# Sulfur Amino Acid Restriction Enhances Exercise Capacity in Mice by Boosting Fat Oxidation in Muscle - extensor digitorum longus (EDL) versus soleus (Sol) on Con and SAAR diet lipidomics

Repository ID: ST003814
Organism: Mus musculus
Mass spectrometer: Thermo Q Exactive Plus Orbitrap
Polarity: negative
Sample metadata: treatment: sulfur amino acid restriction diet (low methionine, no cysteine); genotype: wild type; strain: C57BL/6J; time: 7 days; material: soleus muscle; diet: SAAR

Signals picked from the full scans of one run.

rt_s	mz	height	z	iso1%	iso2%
670	363.252	2.5e6	1	18	-
673	317.249	4.7e6	1	24	3
676	400.322	2.7e6	1	27	4
679	495.442	1.7e6	1	34	6
682	465.431	7.5e6	1	34	5
682	331.265	3.0e6	1	24	3
682	358.312	2.0e6	1	26	3
689	269.249	9.0e7	1	19	2
689	351.252	2.6e6	1	23	-
693	307.264	2.1e6	1	23	-
697	479.447	1.3e6	1	35	-
704	345.280	1.5e6	1	24	3
710	654.303	1.3e6	1	30	6
711	295.264	1.8e6	1	20	-
714	455.248	3.0e7	1	38	9
714	491.224	3.8e6	1	36	41
714	819.518	1.5e6	1	56	18
715	924.597	1.6e6	1	53	18
717	325.311	6.3e6	1	23	3
720	565.243	1.6e6	-	-	-
721	444.106	6.8e6	1	26	93
721	448.099	2.1e6	1	28	-
722	529.266	1.3e7	1	39	15
722	589.517	1.3e7	1	37	7
722	983.875	1.1e7	1	70	29
722	297.153	9.5e6	1	17	6
722	421.226	7.7e6	-	-	-
722	739.657	3.7e6	-	-	-
722	671.521	3.6e6	1	44	-
722	963.907	1.8e6	1	78	24
722	309.174	1.8e6	-	-	-
722	945.573	1.8e6	1	64	-
722	493.462	1.3e6	1	23	-
724	283.264	2.3e9	1	20	2
724	567.536	1.5e8	1	42	9
724	311.169	1.6e7	1	20	5
724	325.184	1.6e7	1	19	-
724	339.200	1.2e7	1	22	2
724	265.148	8.0e6	1	15	-
724	447.270	2.2e6	1	22	-
724	389.268	2.2e6	-	-	-
724	293.177	1.5e6	-	-	-
724	895.770	1.4e6	1	52	19
724	482.364	1.4e6	1	20	-
724	353.200	1.3e6	-	-	-
725	365.267	2.4e7	1	24	3
725	284.118	3.5e6	-	-	-
725	497.078	3.3e6	1	24	75
725	383.189	1.8e6	1	34	-
725	461.144	1.7e6	1	12	28
725	313.217	1.4e6	-	-	-
726	283.117	8.1e6	-	-	-
726	822.529	2.0e6	1	62	-
726	422.230	1.7e6	-	-	-
728	654.302	4.9e6	1	29	-
729	738.582	2.1e6	-	-	-
731	715.613	2.5e6	1	37	-
732	695.631	1.5e6	1	52	16
733	369.301	1.9e6	1	20	7
735	339.327	5.7e6	1	23	3
736	311.296	1.1e7	1	20	2
736	745.503	4.4e6	1	44	12
736	309.280	3.9e6	1	20	-
739	715.600	5.5e6	1	49	-
740	691.556	6.0e6	1	47	33
740	718.575	5.8e6	1	50	12
740	373.313	3.0e6	1	22	-
740	537.489	2.0e6	1	37	8
745	507.478	5.7e6	1	35	6
746	654.303	5.7e6	1	29	5
747	386.343	6.9e6	1	28	4
747	759.570	2.6e6	1	42	12
756	762.531	4.4e6	1	44	13
756	721.503	1.4e6	1	38	11
757	860.545	1.5e6	-	-	-
759	297.280	2.5e7	1	20	2
759	915.599	3.0e6	1	58	20
759	747.566	2.5e6	1	44	13
760	672.293	4.2e6	1	30	6
760	812.545	1.8e6	-	-	-
761	741.616	1.9e6	-	-	-
761	744.590	1.4e6	1	43	-
763	777.577	3.2e6	1	46	17
766	747.519	2.7e7	1	45	12
770	861.550	8.1e6	-	-	-
771	909.549	1.1e7	1	59	-
771	457.369	2.3e6	1	33	5
773	885.550	2.7e7	1	62	21
774	836.545	3.3e7	1	51	-
775	762.601	1.4e7	1	50	-
775	788.545	1.2e7	1	47	13
775	859.588	2.6e6	1	61	20
777	812.545	3.1e6	1	48	-
780	627.500	2.0e6	1	41	-
780	459.327	1.5e6	1	35	6
781	834.529	1.9e7	1	52	-
782	911.561	2.6e6	1	56	-
782	810.529	1.7e6	1	47	-
784	734.310	4.2e6	1	32	6
784	844.550	2.1e6	1	55	-
785	773.534	3.5e6	1	46	14
787	761.582	7.0e7	1	45	-
787	723.663	2.4e7	1	50	12
787	726.637	1.2e7	1	46	12
787	699.618	1.0e7	1	47	36
787	367.358	6.3e6	1	27	3
787	823.624	1.9e6	1	62	-
787	821.533	1.5e6	1	52	-
787	625.427	1.5e6	1	48	11
787	687.541	1.3e6	1	44	11
788	862.560	4.0e7	1	55	-
788	818.534	5.8e6	1	53	19
788	932.601	1.4e6	1	56	21
789	832.549	5.5e6	1	50	-
789	734.477	3.0e6	1	44	-
791	672.293	1.3e7	1	29	5
791	784.492	3.9e6	1	47	14
792	743.631	7.7e7	1	51	13
792	746.606	4.3e7	1	48	13
792	719.587	3.0e7	1	50	35
792	843.592	7.8e6	1	58	19
792	995.912	7.1e6	1	60	24
792	816.567	2.7e6	1	22	-
792	623.599	2.2e6	1	37	8
792	729.616	1.7e6	1	45	-
792	797.603	1.4e6	1	59	14
794	311.296	1.5e8	1	22	2
794	393.299	2.0e6	1	31	-
796	764.545	3.8e7	1	45	11
796	848.545	2.0e6	1	52	-
798	814.561	1.8e7	1	51	-
799	579.536	1.7e6	1	47	9
800	936.575	5.5e6	1	62	19
802	760.493	1.9e7	1	46	13
802	838.561	1.8e7	1	51	-
802	850.560	5.7e6	1	54	17
802	337.311	1.5e6	1	24	-
803	912.575	5.8e6	1	55	20
803	802.561	1.7e6	1	53	12
805	549.525	8.3e6	1	40	10
805	381.374	5.8e6	1	26	3
805	970.578	2.3e6	1	59	19
805	712.493	1.9e6	1	45	12
805	736.493	1.5e6	1	46	-
806	888.576	1.1e8	1	56	17
806	864.533	1.4e6	1	52	44
809	840.576	2.1e7	1	50	15
809	764.604	2.3e6	1	24	-
813	682.334	3.1e6	1	31	6
813	788.545	1.4e6	1	50	-
814	790.561	6.9e7	1	47	13
814	872.563	1.9e6	1	50	-
814	775.550	1.6e6	1	70	25
816	735.582	1.2e7	1	47	38
816	876.576	3.0e6	1	56	18
816	834.507	2.3e6	1	60	15
816	717.611	1.5e6	1	35	-
817	700.325	6.0e7	1	32	6
817	775.598	1.6e6	1	44	10
817	409.311	1.4e6	1	40	-
817	686.310	1.3e6	1	31	38
818	810.506	3.1e6	1	54	14
820	690.284	1.7e7	1	29	5
820	666.239	1.6e6	1	31	31
821	786.508	1.1e8	1	50	-
821	762.601	1.6e7	1	49	-
821	742.632	3.3e6	-	-	-
821	868.511	2.8e6	1	58	15
823	778.562	2.3e6	1	47	13
824	672.273	5.3e6	1	32	5
824	325.311	5.0e6	1	21	-
824	282.280	3.9e6	1	17	-
824	914.591	1.8e6	1	56	20
825	946.579	2.1e6	1	51	-
825	840.533	1.4e6	1	60	47
825	577.447	1.3e6	1	39	-
827	738.508	7.7e6	1	44	10
828	864.576	2.3e8	1	54	16
828	688.493	3.5e6	1	44	10
828	850.561	2.0e6	1	55	-
832	816.576	6.8e7	1	50	14
832	662.327	2.1e6	1	29	-
834	840.577	4.1e7	1	51	-
834	409.311	2.2e7	1	31	5
835	680.318	4.2e6	1	29	-
835	686.310	1.7e6	1	37	-
836	788.523	2.2e7	1	47	-
836	836.524	1.0e7	1	53	16
836	745.610	7.0e6	-	-	-
836	774.508	6.1e6	1	49	17
836	729.616	4.3e6	1	53	15
836	425.364	1.6e6	1	38	-
838	812.523	2.8e7	1	54	15
838	790.537	8.8e6	1	48	7
838	854.571	6.5e6	1	58	18
838	715.511	6.5e6	-	-	-
838	744.498	6.4e6	1	48	19
838	489.376	5.2e6	-	-	-
838	421.226	3.4e6	1	20	-
838	936.552	2.1e6	1	59	50
838	699.620	1.7e6	1	51	35
838	696.498	1.5e6	1	48	-
838	806.534	1.5e6	1	51	-
838	503.371	1.4e6	1	36	-
838	732.497	1.4e6	1	41	-
839	890.591	3.6e7	1	58	-
839	735.582	1.7e7	1	47	36
839	746.607	9.4e6	1	48	15
839	719.587	8.3e6	1	50	36
839	715.613	3.7e6	1	46	37
839	742.633	2.7e6	-	-	-
839	834.530	2.2e6	1	55	-
839	742.540	1.7e6	1	51	-
839	726.638	1.5e6	1	75	30
839	804.578	1.4e6	1	44	28
841	762.508	3.2e8	1	48	13
842	842.591	2.9e7	1	56	17
842	763.181	1.8e6	1	50	-
843	867.594	1.8e7	1	32	6
843	774.636	2.5e6	1	52	11
843	859.588	1.9e6	1	69	27
843	761.831	1.9e6	-	-	-
843	844.512	1.7e6	-	-	-
845	515.410	1.6e6	1	40	-
845	716.514	1.5e6	1	21	-
846	714.508	1.4e7	-	-	-
846	789.612	1.4e7	1	47	13
846	771.661	4.3e6	1	52	14
846	703.299	1.7e6	1	59	18
846	676.280	1.4e6	1	28	32
848	700.325	1.4e8	1	32	5
848	738.508	1.2e7	1	45	-
848	312.291	2.7e6	1	17	-
848	640.303	1.6e6	1	33	-
848	516.288	1.5e6	1	30	-
849	770.513	1.3e7	1	50	14
849	720.497	1.7e6	1	47	-
850	452.094	7.1e6	1	26	61
850	682.334	4.7e6	1	33	5
852	792.575	6.7e7	1	48	13
853	409.405	5.3e6	1	30	6
853	621.583	1.6e6	1	46	-
853	523.310	1.5e6	1	36	11
854	788.524	1.7e8	1	51	14
856	848.581	2.8e7	1	53	-
856	759.626	2.4e7	1	50	14
856	878.591	8.5e6	1	52	16
856	739.657	6.0e6	1	51	14
856	870.526	1.7e6	1	49	17
857	339.327	3.5e7	1	25	3
857	740.524	1.4e7	1	49	11
857	830.591	2.3e6	1	47	13
857	916.604	1.4e6	1	47	-
857	804.293	1.4e6	1	28	-
859	765.527	1.1e7	-	-	-
859	854.592	1.4e6	1	58	-
859	533.421	1.3e6	1	36	-
860	850.594	8.9e6	1	48	-
860	824.580	3.3e6	1	52	-
860	800.581	2.9e6	1	50	-
860	590.286	1.5e6	1	26	-
861	591.572	4.7e6	1	43	11
861	838.539	3.2e6	1	52	14
864	818.592	1.5e8	1	50	14
864	772.529	1.8e6	1	49	-
866	900.594	2.9e6	1	56	17
866	794.547	1.9e6	1	51	34
866	690.509	1.6e6	1	35	13
867	517.426	2.1e7	1	35	7
867	814.333	2.3e6	1	36	8
867	874.596	1.9e6	1	56	-
868	423.421	3.4e6	1	35	7
870	814.539	2.8e6	1	51	14
871	776.523	2.0e7	1	51	14
872	746.513	2.8e8	1	48	15
872	828.515	3.0e6	1	49	16
872	284.267	2.3e6	1	9	-
872	745.866	1.6e6	-	-	-
874	718.315	2.2e8	1	33	6
874	694.271	3.9e7	1	29	32
874	311.169	5.6e6	1	18	5
874	421.226	5.0e6	1	24	3
874	721.289	5.0e6	1	29	5
874	312.291	4.8e6	1	21	-
874	325.184	4.6e6	1	20	6
874	339.200	3.4e6	1	19	5
874	265.148	3.0e6	1	12	5
874	297.153	2.9e6	1	15	7
874	852.610	2.1e6	1	50	10
874	752.523	1.9e6	1	45	15
874	256.236	1.7e6	1	5	-
875	722.513	3.2e7	1	44	-
875	698.514	1.0e7	1	41	11
875	577.448	1.4e6	1	43	6
877	716.524	1.3e7	1	44	12
877	501.394	1.4e6	1	26	-
878	974.609	1.5e6	-	-	-
878	868.563	1.3e6	1	52	46
879	892.607	1.9e8	1	57	17
881	596.526	4.4e6	1	43	9
882	772.529	7.2e7	1	50	16
885	844.608	4.4e7	1	52	15
885	749.532	1.9e7	1	39	-
886	868.607	3.3e7	1	54	18
886	724.529	6.9e6	1	46	13
888	353.342	4.6e6	1	25	3
888	760.530	3.0e6	-	-	-
889	818.566	2.0e6	1	46	23
889	918.622	1.3e6	1	54	21
893	622.542	1.9e6	1	48	10
895	790.539	5.0e8	1	50	14
896	637.360	9.0e6	1	52	21
896	791.253	2.9e6	1	51	13
896	789.808	1.5e6	-	-	-
896	853.534	1.3e6	1	55	24
899	761.533	1.4e6	-	-	-
900	766.540	5.8e7	1	47	-
900	742.540	2.3e7	1	45	12
900	543.441	1.5e6	1	41	-
902	817.642	1.6e6	1	47	-
903	816.554	4.5e6	1	50	-
903	598.517	3.2e6	1	39	9
903	872.542	2.1e6	1	56	-
903	663.629	1.3e6	1	52	14
904	595.542	1.8e7	1	37	9
904	870.623	7.8e6	1	53	15
906	832.324	1.8e7	1	34	7
906	820.607	1.1e7	1	49	14
906	610.542	1.5e6	1	40	-
907	906.622	5.5e6	1	58	18
907	623.490	1.9e6	1	40	10
908	894.623	2.0e7	1	56	-
908	700.529	1.8e7	1	45	18
908	876.612	1.7e6	1	58	-
908	858.623	1.6e6	1	46	-
910	762.544	1.5e6	1	43	15
911	563.342	6.5e7	1	47	15
911	451.452	4.0e6	1	33	7
911	715.613	2.6e6	1	43	-
911	843.659	1.9e6	1	52	19
911	878.627	1.8e6	1	46	-
913	633.619	3.9e6	1	45	11
913	920.638	2.6e6	1	55	18
913	561.453	1.4e6	1	37	-
914	846.623	5.5e7	1	51	15
914	768.555	7.6e6	1	49	12
914	928.625	2.0e6	1	51	16
914	822.578	1.4e6	1	48	39
915	726.545	1.5e7	1	44	12
915	718.540	3.6e6	1	37	10
917	804.555	1.9e7	1	51	15
917	367.358	1.6e7	1	25	3
917	869.675	9.0e6	1	55	16
920	649.505	6.6e6	1	43	9
920	723.663	3.0e6	1	47	13
921	774.545	1.1e8	1	51	-
921	792.554	4.7e7	1	49	-
921	759.627	3.6e7	1	51	13
921	739.658	7.5e6	1	46	12
921	896.638	4.8e6	1	51	16
921	856.548	2.5e6	1	53	-
921	780.554	2.0e6	1	49	15
921	715.604	1.8e6	-	-	-
922	545.457	2.5e7	1	40	8
922	831.660	1.8e6	1	49	15
922	621.474	1.6e6	-	-	-
924	859.588	3.2e6	1	66	24
924	746.347	3.0e6	1	31	7
924	843.593	1.4e6	-	-	-
925	750.545	1.8e7	1	47	-
925	465.468	2.7e6	1	31	7
926	744.556	1.4e7	1	46	11
928	605.479	3.0e6	1	41	10
928	800.560	1.5e6	1	54	-
929	624.558	6.1e7	1	43	10
929	627.532	1.8e7	1	39	9
929	600.513	1.2e7	1	41	29
929	872.639	6.0e6	1	57	19
929	564.537	5.1e6	1	40	8
929	920.638	3.6e6	1	57	25
931	724.521	2.9e6	1	44	-
931	723.521	2.3e6	-	-	-
932	776.558	2.7e7	1	50	-
932	794.570	9.7e6	1	49	14
933	699.605	3.4e6	1	50	-
933	857.676	1.9e6	-	-	-
933	858.563	1.6e6	-	-	-
935	675.522	8.1e6	1	45	12
938	860.640	1.5e6	-	-	-
939	735.582	3.0e7	1	47	38
939	778.573	1.0e7	1	46	13
939	715.615	5.2e6	1	44	36
939	842.630	2.1e6	1	56	-
940	818.571	2.3e7	1	52	15
940	719.587	8.2e6	1	52	33
940	770.571	7.1e6	1	51	12
940	421.227	5.0e6	1	20	4
940	601.461	4.9e6	1	41	29
940	311.169	4.3e6	1	16	8
940	325.185	3.8e6	1	21	6
